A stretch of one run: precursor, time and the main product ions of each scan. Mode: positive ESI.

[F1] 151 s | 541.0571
108.0450 4
156.0114 53
158.0076 2
271.0325 100
272.0348 13
273.0284 7

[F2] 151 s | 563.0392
156.0100 5
211.1006 2
271.0308 9
293.0125 100
294.0158 15
294.9825 2
295.0126 3
308.9807 3
311.0274 5
326.9926 2
363.0070 3
481.2607 13
482.2548 4

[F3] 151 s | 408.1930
349.1833 49
350.1859 10
408.1913 100

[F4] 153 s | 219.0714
92.0484 5
95.0882 6
132.9612 11
133.0131 4
139.0511 5
147.0383 7
159.0351 7
161.0585 10
168.0544 30
181.0345 7
181.0618 10
188.2203 5
190.0676 24
190.9590 6
191.0660 8
213.9519 6
216.1391 7
219.0708 100

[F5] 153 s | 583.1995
214.9066 6
217.1884 6
240.9404 5
265.9496 7
276.9665 5
299.1697 6
311.1883 7
330.0724 6
435.2156 5
463.2026 6
463.2553 20
481.2669 6
483.2587 9
490.2170 9
509.0902 5
511.0485 6
540.9131 6
558.0134 9
560.7562 8
563.9260 7
577.0993 6
583.1981 100

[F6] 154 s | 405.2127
89.0580 20
118.0698 16
138.9700 17
175.1248 11
187.0955 14
233.0584 15
246.0049 14
256.2403 15
264.0667 13
269.1540 16
288.8695 10
297.8485 19
321.0469 13
324.0911 18
339.2056 12
347.1727 35
348.1618 13
349.1827 80
371.7790 11
381.2098 12
387.0708 20
405.2101 100

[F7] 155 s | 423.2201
129.0350 6
129.0544 5
177.1081 5
209.0469 5
209.0764 6
221.0325 6
237.0997 4
295.0563 5
305.1188 7
321.0821 5
334.0160 4
348.9542 5
361.0121 4
363.1563 8
369.9845 5
371.1246 5
392.1965 5
397.9336 5
419.0477 4
421.1688 97
421.3244 4
423.2210 100

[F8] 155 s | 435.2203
133.0859 46
134.0846 15
145.0285 29
174.9822 15
177.0418 22
178.1247 20
201.0228 18
237.2090 24
258.1317 17
317.2096 20
340.2061 14
343.8792 16
349.1818 37
358.2261 17
363.1659 51
393.1516 17
399.8892 23
411.1007 15
415.2573 15
416.2520 33
416.8033 24
435.2217 100

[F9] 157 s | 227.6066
117.0435 6
126.0420 8
130.0449 4
139.0517 17
145.0178 35
161.0643 50
162.0732 6
163.0264 20
174.0742 16
181.0400 6
183.0768 43
184.0803 8
186.9544 4
189.0430 28
194.9702 4
201.1783 5
205.0428 4
205.0918 100
207.0513 35
208.0552 12
225.0603 5
226.0691 6

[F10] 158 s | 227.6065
89.9657 10
120.0037 6
126.0468 12
132.0628 8
139.0512 22
145.0190 30
145.9366 7
150.0139 6
152.0596 7
160.0602 6
161.0658 58
162.0715 8
163.0271 38
163.9407 12
164.0345 7
174.0749 12
183.0771 60
189.0451 38
205.0296 11
205.0938 100
207.0528 45
215.0539 11

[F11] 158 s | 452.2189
393.2090 53
394.2134 11
452.2188 100

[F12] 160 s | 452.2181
349.1826 3
393.2097 57
394.2153 12
452.2181 100

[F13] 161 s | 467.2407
407.1867 12
408.1915 4
465.1946 100
467.2451 15

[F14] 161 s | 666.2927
96.0480 7
194.0812 10
247.9386 8
297.0647 8
313.1545 10
344.8890 7
363.0612 10
454.9888 7
461.9490 11
471.0604 11
515.0327 18
525.2677 7
554.9259 9
562.0326 15
569.3176 100
569.3990 7
570.3198 40
586.1525 8
592.2979 12
647.2489 9
656.8884 9
663.2847 8

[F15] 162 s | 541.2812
93.0678 5
176.1053 6
189.0443 7
207.0507 6
227.1164 6
241.1115 5
286.0097 8
299.0279 6
324.3392 6
327.2174 6
329.0654 6
329.2809 5
373.1504 5
426.3254 10
486.5022 6
497.2275 14
498.2409 16
523.2809 11
524.2777 10
538.3366 7
539.2678 26
541.2823 100

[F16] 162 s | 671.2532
226.8965 8
251.0653 9
284.9721 8
321.0369 8
342.0672 8
374.0995 7
383.1408 10
417.0227 7
424.9850 7
427.1172 7
465.2867 22
493.1226 7
509.2078 13
545.2353 10
551.0901 8
553.3190 9
560.8945 7
560.9357 8
571.3110 13
599.0452 7
610.7365 7
671.2527 100

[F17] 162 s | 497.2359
131.0265 1
145.1808 1
188.0939 1
194.9734 1
271.0374 1
276.8319 1
360.1102 1
369.9197 1
374.0731 1
387.2058 1
393.2077 1
394.2168 1
407.0602 1
439.0414 1
441.5231 1
444.7803 1
449.5357 1
451.2099 1
458.7442 1
478.8240 1
495.2423 23
497.2361 100

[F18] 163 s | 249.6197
124.9933 5
137.0057 5
139.0546 19
143.0037 5
145.0166 42
152.0614 13
159.9645 5
161.0666 41
163.0272 39
174.0715 13
181.0355 7
183.0794 47
189.0423 48
196.0878 15
203.0672 5
205.0913 36
207.0559 41
208.0588 5
221.0738 7
227.1046 100
228.1077 11
233.0719 45

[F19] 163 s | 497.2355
437.2360 11
438.2417 4
495.2419 100
497.2362 92

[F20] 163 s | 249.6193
89.0596 8
120.0497 6
126.0448 6
139.0511 8
145.0169 17
147.8120 5
152.0625 9
160.0564 7
161.0659 45
163.0277 16
174.0703 7
183.0783 34
187.0251 4
189.0435 21
196.0818 8
205.0907 22
207.0555 42
215.0566 5
219.0766 4
227.1060 100
228.1047 6
233.0704 40

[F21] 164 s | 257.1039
132.0240 10
138.0326 27
139.0513 7
140.9688 7
141.0908 10
147.0400 24
160.0517 12
160.9910 13
161.0665 8
179.0005 26
181.0612 9
182.0575 34
183.0767 15
204.0716 19
205.0160 9
219.0276 10
221.0749 10
226.0841 8
233.0663 7
235.0928 18
249.0410 16
257.1039 100

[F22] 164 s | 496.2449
437.2352 40
438.2381 6
496.2451 100

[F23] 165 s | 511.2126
393.2090 5
451.2148 20
452.2151 4
509.2209 100
511.2151 32

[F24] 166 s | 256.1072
133.0833 10
137.9630 7
145.0183 9
159.0493 11
161.0669 15
168.0564 25
178.1176 7
183.0773 11
189.0462 9
190.0711 12
206.0909 8
207.0622 13
218.0974 9
225.0942 9
226.0889 10
227.0848 9
233.0722 15
234.0968 8
235.0929 10
235.9603 10
249.9568 11
256.1095 100

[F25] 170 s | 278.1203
98.0322 7
137.0244 7
145.0200 10
146.0444 11
159.0497 15
161.0636 27
168.0570 17
174.0645 7
181.0575 10
182.0594 8
183.0704 13
196.0643 7
196.0885 17
203.0786 11
207.0305 7
207.0602 9
226.0824 7
227.0177 7
227.1058 32
233.0726 11
249.1188 7
278.1225 100

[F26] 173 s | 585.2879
133.1025 1
171.0723 1
265.9477 1
340.9684 1
343.1130 1
347.0792 1
349.1043 1
375.1965 1
422.8773 1
425.3701 1
462.7615 1
481.2889 1
541.2553 1
567.1648 1
570.3286 1
576.7504 2
580.0418 1
583.0370 1
583.1492 1
583.2930 16
583.4015 1
585.2882 100

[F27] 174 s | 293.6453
145.0143 19
152.0641 8
161.0652 38
163.0298 24
167.0215 7
174.0762 18
181.0399 10
183.0790 32
189.0448 41
196.0787 6
205.0919 12
207.0531 41
218.1008 19
227.1026 11
231.7850 7
233.0698 64
240.1082 15
249.1178 40
251.0797 50
259.0856 7
271.1311 100
277.0936 35

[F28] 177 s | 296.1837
80.0555 21
87.0457 4
88.0506 5
89.0604 90
90.0632 12
102.0678 34
111.0735 3
124.0817 26
132.0782 4
133.0872 100
146.0948 16
151.0900 5
155.0992 28
168.1069 5
177.1117 48
209.0482 4
221.1381 13
230.0107 5
239.1437 7
244.2020 4
249.1804 4
283.1816 8

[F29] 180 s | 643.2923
161.1263 7
199.1315 5
233.0759 6
249.1468 6
341.1796 8
343.1154 7
387.1751 6
410.3010 5
438.2078 10
440.2177 7
512.1920 5
537.8300 5
539.0013 6
545.6754 6
550.5619 9
570.0164 6
580.2033 8
599.6539 6
618.1891 7
620.5427 6
641.2968 40
643.2958 100

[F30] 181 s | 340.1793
89.0597 2
90.0630 1
111.0427 1
133.0879 2
166.0871 1
188.1010 1
193.0377 1
197.9114 1
233.0710 1
245.0150 1
265.0752 1
271.9405 1
295.1088 1
306.7695 1
321.1192 1
329.9845 1
337.6674 1
338.1731 4
340.1789 100

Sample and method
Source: Homo sapiens
MS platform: maXis impact HD
Preparation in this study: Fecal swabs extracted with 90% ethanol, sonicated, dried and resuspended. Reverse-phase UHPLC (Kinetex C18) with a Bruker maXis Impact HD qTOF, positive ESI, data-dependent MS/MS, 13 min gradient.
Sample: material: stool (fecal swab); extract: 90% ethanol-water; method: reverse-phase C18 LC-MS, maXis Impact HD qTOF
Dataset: American Gut Phase 1 - Metabolomics
